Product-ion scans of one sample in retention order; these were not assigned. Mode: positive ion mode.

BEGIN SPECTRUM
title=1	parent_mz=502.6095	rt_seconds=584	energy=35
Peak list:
183.1071/85
223.8752/38
243.9672/26
252.8638/34
309.1506/43
333.4142/23
336.9786/83
387.1918/116
388.0454/263
388.8423/100
406.8025/29
428.1914/41
429.1949/40
445.1390/1000
446.1698/539
447.0798/116
455.8846/855
456.9996/237
459.2627/81
463.2216/55
464.9527/24
473.3033/470
474.8731/793
479.1926/56
484.0564/41
484.9455/50
489.1711/107
493.1036/436
END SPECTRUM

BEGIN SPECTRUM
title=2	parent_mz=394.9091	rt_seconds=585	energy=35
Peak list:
185.0795/199
187.1378/54
224.9274/88
235.1459/61
242.0476/69
265.1405/73
267.0034/72
273.0493/65
279.2388/318
280.2448/303
281.3442/665
290.8228/64
294.9166/58
298.8392/473
309.1269/101
319.3087/160
320.0590/68
320.8062/125
322.2089/151
328.2140/57
337.0483/249
338.3061/189
339.2456/241
348.3890/213
349.2253/254
351.2924/202
353.1689/1000
355.1142/178
364.9089/57
367.0862/275
371.2585/109
377.1826/807
378.3995/164
383.8990/73
384.9280/206
389.7685/84
END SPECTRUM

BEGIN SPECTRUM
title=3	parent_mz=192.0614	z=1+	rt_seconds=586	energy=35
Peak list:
106.1202/92
117.0612/401
125.0768/230
148.0902/539
150.9533/1000
155.9684/427
162.8209/236
163.9209/964
174.1203/743
179.8544/394
END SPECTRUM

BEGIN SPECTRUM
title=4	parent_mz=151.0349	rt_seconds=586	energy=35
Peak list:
109.9002/1000
127.8917/61
END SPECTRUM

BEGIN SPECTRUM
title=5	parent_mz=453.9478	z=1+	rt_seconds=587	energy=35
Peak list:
336.9683/108
338.0849/376
339.0298/840
339.9866/1000
341.0710/90
354.8770/50
355.9176/158
356.8895/368
357.8527/432
358.9238/41
374.2466/44
375.1160/41
375.7709/24
END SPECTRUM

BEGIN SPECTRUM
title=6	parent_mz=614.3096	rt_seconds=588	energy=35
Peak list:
567.8973/1000
569.0223/30
584.1684/49
584.7693/82
585.4218/376
586.8249/42
END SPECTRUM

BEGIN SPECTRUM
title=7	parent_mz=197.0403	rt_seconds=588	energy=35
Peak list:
140.9662/26
151.0811/127
152.1757/31
153.0179/185
154.9751/78
155.9133/1000
168.9926/128
174.0793/154
END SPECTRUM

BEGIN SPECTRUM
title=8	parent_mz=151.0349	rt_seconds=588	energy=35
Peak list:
109.9061/1000
127.8253/54
END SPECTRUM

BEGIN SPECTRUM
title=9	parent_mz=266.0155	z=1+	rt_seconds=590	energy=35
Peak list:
224.2167/148
225.0331/1000
241.9199/34
242.8848/220
END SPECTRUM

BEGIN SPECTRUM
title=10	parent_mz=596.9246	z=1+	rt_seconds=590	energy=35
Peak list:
369.0698/88
411.0637/83
412.0699/76
412.9438/74
414.1959/32
451.0557/208
452.1443/328
453.2951/32
468.5644/176
469.5201/312
481.1171/289
482.0728/1000
482.9706/737
483.8181/62
492.0135/59
493.9822/99
498.4245/52
499.1898/135
499.8587/227
500.9245/214
501.8109/49
508.2839/68
520.3047/47
523.0588/67
525.1635/35
527.7756/70
540.7318/205
549.7816/35
550.7173/852
551.4146/149
555.2756/61
567.6445/49
569.0012/489
574.0823/66
583.3542/75
587.4376/77
END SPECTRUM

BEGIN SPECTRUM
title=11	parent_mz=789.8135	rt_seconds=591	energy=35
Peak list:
412.9712/56
640.2721/1000
644.9756/128
662.1379/69
672.8501/57
673.8763/140
674.7383/470
675.9559/1000
689.2377/295
743.2289/243
763.0388/134
781.0791/91
END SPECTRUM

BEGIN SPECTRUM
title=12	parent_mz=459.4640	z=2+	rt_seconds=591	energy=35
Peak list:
216.9903/58
223.7904/37
234.9927/924
312.8628/45
315.0180/33
337.0471/43
340.9472/58
343.0688/344
344.3140/189
345.1679/205
346.4859/87
347.2091/1000
360.9448/99
362.0362/61
362.7803/50
364.4593/261
376.2185/35
385.9821/158
386.8804/38
398.8319/57
400.1725/37
413.0042/502
413.9990/91
414.9780/71
417.2656/85
418.1191/135
429.2150/33
430.9360/339
432.0903/122
434.9972/86
440.9799/83
444.3782/291
449.1481/83
450.1555/143
478.2007/63
497.1659/36
END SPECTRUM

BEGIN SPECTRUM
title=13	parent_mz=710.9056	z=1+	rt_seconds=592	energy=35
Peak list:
203.9876/99
214.7997/68
414.0706/187
423.6931/126
484.1494/66
566.3200/144
567.0331/386
582.8124/54
583.8986/45
587.6357/80
597.2725/855
598.0759/1000
598.9460/121
606.0583/110
613.8970/27
614.8851/162
617.8996/142
637.9485/365
655.8964/315
664.2203/139
666.0063/158
666.9063/45
683.1575/292
683.9894/397
684.7992/136
685.4722/148
END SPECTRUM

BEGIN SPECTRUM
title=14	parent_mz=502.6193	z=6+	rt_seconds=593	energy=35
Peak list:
182.9033/25
225.1788/33
298.0817/46
335.6813/36
371.1439/29
385.9454/46
386.9734/198
388.1277/172
389.0487/249
404.5818/22
405.4718/37
429.2673/54
441.1532/26
445.2687/784
446.3030/525
447.1215/97
454.2718/146
455.3283/255
456.1534/542
456.9798/285
458.3156/43
459.3124/58
461.2091/191
465.0364/58
473.7367/542
474.9653/1000
479.6866/47
492.6544/327
493.3308/174
505.6967/71
511.0752/123
518.9729/55
520.8172/68
779.6880/34
END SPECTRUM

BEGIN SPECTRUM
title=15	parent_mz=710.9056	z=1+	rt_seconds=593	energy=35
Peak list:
410.9351/30
413.0695/32
451.0695/33
483.3862/32
564.9965/46
566.1162/189
583.0818/44
594.1118/102
595.6558/292
596.8445/1000
612.1835/178
614.4337/35
636.7643/456
638.2441/61
639.0424/45
642.8868/187
664.1478/50
665.2275/99
667.6336/26
668.5037/61
679.6819/43
682.8849/104
684.0524/21
693.8373/37
708.0130/32
END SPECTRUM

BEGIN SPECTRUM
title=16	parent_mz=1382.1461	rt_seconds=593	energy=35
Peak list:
982.9597/136
1208.3401/188
1267.8724/1000
1323.5354/115
1324.4889/252
1363.3217/326
END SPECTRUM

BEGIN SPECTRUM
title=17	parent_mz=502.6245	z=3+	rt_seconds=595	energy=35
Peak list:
225.2205/29
303.0037/53
339.0010/55
385.1822/42
385.7910/73
387.0938/153
388.0246/425
389.0217/162
429.1801/113
432.5280/48
444.0600/52
445.3232/866
446.1661/1000
454.2047/113
454.9915/187
455.9763/737
457.0071/657
459.2807/50
463.1247/121
463.8145/61
465.2174/82
473.3123/185
475.0047/991
488.2956/99
488.9883/54
492.1319/43
493.0186/716
510.1791/65
510.8055/116
520.9687/94
529.0538/39
532.1761/125
537.8588/40
554.0944/37
668.8395/43
781.0151/93
END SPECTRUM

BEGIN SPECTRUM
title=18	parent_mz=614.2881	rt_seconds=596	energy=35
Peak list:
540.0053/23
567.9241/1000
569.0484/76
584.0605/63
584.8375/170
585.5776/352
586.6826/36
END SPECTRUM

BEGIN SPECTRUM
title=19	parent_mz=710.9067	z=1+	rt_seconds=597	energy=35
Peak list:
296.8385/25
329.0718/33
367.0808/65
412.0153/41
526.7371/55
543.2691/21
567.1514/21
583.8614/104
588.6545/27
595.3066/195
596.9561/1000
597.6199/78
615.1668/51
619.0344/22
621.4977/132
626.9577/46
636.9231/113
638.1182/59
653.0413/57
655.8906/189
665.1724/150
682.2540/127
683.1708/187
684.0604/83
702.1642/47
END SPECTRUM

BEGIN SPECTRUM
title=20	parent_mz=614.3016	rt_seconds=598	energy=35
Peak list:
539.8996/38
567.9409/1000
568.9258/65
584.9179/317
585.6486/220
586.5782/30
END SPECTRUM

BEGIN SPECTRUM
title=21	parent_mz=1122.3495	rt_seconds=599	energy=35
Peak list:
442.9836/52
541.9574/33
546.2972/43
552.1367/24
566.1587/32
654.8564/20
658.2725/27
666.0718/67
667.1183/46
778.2979/79
779.2745/114
790.3502/60
878.2620/375
879.2542/92
890.1720/487
893.8788/69
970.3806/49
990.1721/1000
991.2244/236
1008.0112/144
1048.0016/31
END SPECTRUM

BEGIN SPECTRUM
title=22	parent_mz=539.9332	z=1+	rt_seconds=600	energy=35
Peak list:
425.1617/85
426.0698/91
442.0642/21
442.8879/23
492.9924/710
494.0125/1000
510.9175/436
511.9237/670
END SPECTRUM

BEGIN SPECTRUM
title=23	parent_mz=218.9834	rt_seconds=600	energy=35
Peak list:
200.9562/1000
END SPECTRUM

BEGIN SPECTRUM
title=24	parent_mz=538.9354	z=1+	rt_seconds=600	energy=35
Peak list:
425.0834/79
442.0387/22
442.8451/20
491.9866/338
493.0131/1000
509.8625/167
510.8938/587
END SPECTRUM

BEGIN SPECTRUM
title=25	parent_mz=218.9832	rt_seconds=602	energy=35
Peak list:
200.8396/1000
END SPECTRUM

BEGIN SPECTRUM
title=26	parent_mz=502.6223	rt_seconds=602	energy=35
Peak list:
237.0257/57
363.0115/28
386.0542/92
386.8630/72
389.3568/133
393.1989/66
428.9723/23
432.2159/71
445.1186/1000
446.0112/450
447.3926/140
454.6967/305
455.9074/872
457.1189/380
460.8626/31
463.3127/89
473.2599/196
473.9956/182
474.9458/920
480.4452/104
482.9827/129
488.2394/112
489.1216/73
492.0098/36
493.0646/513
END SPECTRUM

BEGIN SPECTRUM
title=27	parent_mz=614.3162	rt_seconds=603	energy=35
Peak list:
539.9977/39
567.9309/1000
569.0374/78
583.8670/49
585.2781/571
586.7314/29
END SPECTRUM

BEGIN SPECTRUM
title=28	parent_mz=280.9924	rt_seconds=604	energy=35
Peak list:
128.0356/67
184.1943/21
190.0454/22
192.8420/29
194.0987/26
209.0599/72
210.1266/44
211.1970/58
224.2066/233
225.1961/144
228.9284/21
234.0838/188
235.0779/282
236.0898/143
237.0540/1000
238.0666/54
239.1236/330
240.1795/302
241.0507/41
244.1324/52
251.1267/122
252.1017/107
253.0484/329
255.1540/167
257.9870/158
263.1008/415
265.1278/162
266.2454/114
268.8718/78
270.9783/232
278.0395/64
END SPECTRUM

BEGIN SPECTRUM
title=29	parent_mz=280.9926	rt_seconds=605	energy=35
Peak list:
157.2039/41
167.0905/38
176.9789/64
179.1095/38
182.9553/114
192.0033/48
195.2265/45
196.1680/72
207.1290/124
209.9441/129
211.9822/47
220.1169/164
223.9925/623
225.0595/193
227.2672/55
234.2080/40
235.1792/393
236.2478/172
237.1166/911
238.7699/285
240.2022/245
241.2770/91
243.9070/40
250.2195/40
251.0422/122
253.1083/688
255.0032/242
257.9948/140
259.9411/93
262.9480/1000
264.9810/305
268.2953/117
269.3071/63
271.0020/314
272.7167/299
274.3074/61
END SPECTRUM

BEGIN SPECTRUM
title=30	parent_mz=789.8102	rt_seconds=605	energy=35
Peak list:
560.8940/86
639.1703/103
640.7977/201
643.0017/59
644.0517/175
672.9699/276
673.9828/230
674.9370/177
675.9709/1000
691.7049/26
716.8321/30
730.7042/96
735.1329/24
743.7258/96
781.0456/45
END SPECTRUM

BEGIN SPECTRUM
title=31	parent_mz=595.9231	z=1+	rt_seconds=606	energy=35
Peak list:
366.3342/27
410.9398/24
412.1664/43
451.0684/474
468.2167/156
469.0209/54
480.2889/108
481.8338/1000
483.2868/21
493.0728/28
497.4810/22
499.1369/219
499.8923/199
520.3195/81
522.0168/82
523.1564/41
540.1255/46
549.3338/170
550.1960/57
552.2037/21
553.0286/52
567.3843/80
568.0527/52
569.1152/95
572.1233/48
577.9380/23
END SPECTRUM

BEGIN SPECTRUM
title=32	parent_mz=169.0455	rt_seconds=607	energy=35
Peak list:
127.9309/1000
145.9374/85
END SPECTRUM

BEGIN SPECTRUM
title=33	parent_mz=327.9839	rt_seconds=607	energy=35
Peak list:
95.0882/31
156.0969/21
182.9782/351
200.9815/37
212.0592/22
213.9067/1000
215.1171/214
225.7372/35
228.2348/36
231.9220/132
233.0227/49
251.1367/49
253.9445/47
269.0874/138
271.2980/97
272.8062/28
281.0865/93
281.9227/109
286.8077/64
297.8482/49
299.2408/117
299.9554/41
309.3604/37
310.0605/76
311.0583/31
END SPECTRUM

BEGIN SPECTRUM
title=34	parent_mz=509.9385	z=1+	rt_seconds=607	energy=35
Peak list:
299.3434/20
393.9067/43
395.0851/283
396.0767/247
396.9958/157
411.9926/29
412.7816/99
414.1305/43
431.0250/73
433.9220/32
435.0573/166
436.0221/642
437.0386/447
451.0237/144
452.4374/95
453.0484/62
454.0177/267
454.9005/356
461.4591/28
463.6857/160
464.4071/37
467.2599/90
471.9219/171
472.8257/21
481.8881/330
482.8998/141
486.5845/79
491.3359/184
491.9978/1000
494.7101/33
495.4564/63
497.2571/37
500.0143/116
500.9702/62
504.4755/61
END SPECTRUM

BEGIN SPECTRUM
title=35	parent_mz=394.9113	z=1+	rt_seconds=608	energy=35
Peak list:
183.0784/53
198.8919/89
240.1104/67
265.8917/45
272.8796/48
281.1941/471
282.1437/149
282.9855/97
296.8219/135
298.8898/257
300.0208/45
322.9261/161
330.9021/57
337.0459/771
338.1334/156
340.8055/107
348.2441/121
349.2414/192
350.1753/246
351.3421/509
352.1399/289
352.9886/44
354.9136/1000
356.4198/62
359.6669/162
365.2614/86
367.3627/148
368.1805/120
369.0250/261
371.2622/47
372.3969/230
373.0273/132
374.2168/47
377.9542/493
391.1366/65
393.0064/96
END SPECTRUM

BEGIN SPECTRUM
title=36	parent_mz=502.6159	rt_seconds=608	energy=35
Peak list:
214.9491/39
226.0518/82
344.1482/36
373.0063/30
383.1794/38
386.0188/155
386.9047/89
387.8649/140
389.1638/124
404.4588/99
405.7108/89
428.9838/37
431.5265/53
445.1228/1000
446.1485/249
447.2298/22
453.0074/123
454.1622/44
456.0570/413
457.0652/229
459.2788/77
461.8366/82
464.7798/21
473.7605/239
474.9955/344
477.0166/48
480.5086/27
485.2351/183
487.1231/47
493.0797/330
494.1660/25
END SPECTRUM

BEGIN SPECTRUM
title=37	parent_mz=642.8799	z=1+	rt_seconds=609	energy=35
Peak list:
412.1293/32
413.0562/62
414.0796/43
415.0802/30
525.9201/246
527.0027/643
527.9213/1000
528.9170/771
END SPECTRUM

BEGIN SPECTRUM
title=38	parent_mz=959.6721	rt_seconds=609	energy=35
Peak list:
565.0178/576
640.1404/547
641.0120/778
643.0704/175
730.9102/266
802.6142/996
843.2081/844
844.0590/264
845.0651/1000
882.6706/279
885.4156/785
903.4876/326
913.5518/204
936.0447/842
END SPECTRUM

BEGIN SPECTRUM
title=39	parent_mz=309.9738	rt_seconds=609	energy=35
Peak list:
262.8814/23
263.9690/37
264.9998/43
265.9092/107
267.0110/56
269.0018/1000
281.0788/26
282.0963/44
283.0246/29
285.9359/28
286.7333/158
END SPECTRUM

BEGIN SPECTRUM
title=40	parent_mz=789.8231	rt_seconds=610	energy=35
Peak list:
445.2106/76
480.9681/51
640.7241/356
641.9146/49
642.8088/110
644.9809/179
672.7969/48
673.9798/208
675.1188/310
676.1039/1000
676.7941/116
678.7311/107
694.1152/113
717.6415/100
731.8426/42
734.2497/98
744.0500/262
END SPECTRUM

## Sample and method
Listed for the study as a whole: Petroselinum crispum, blank sample
Acquired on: LTQ-FT (Thermo Fisher Scientific)
Run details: treatment: cultivation shelf grown; organism: Petroselinum crispum; cultivar: Paramount; tissue: root
Dataset: LC-MS analysis of parsley
Repository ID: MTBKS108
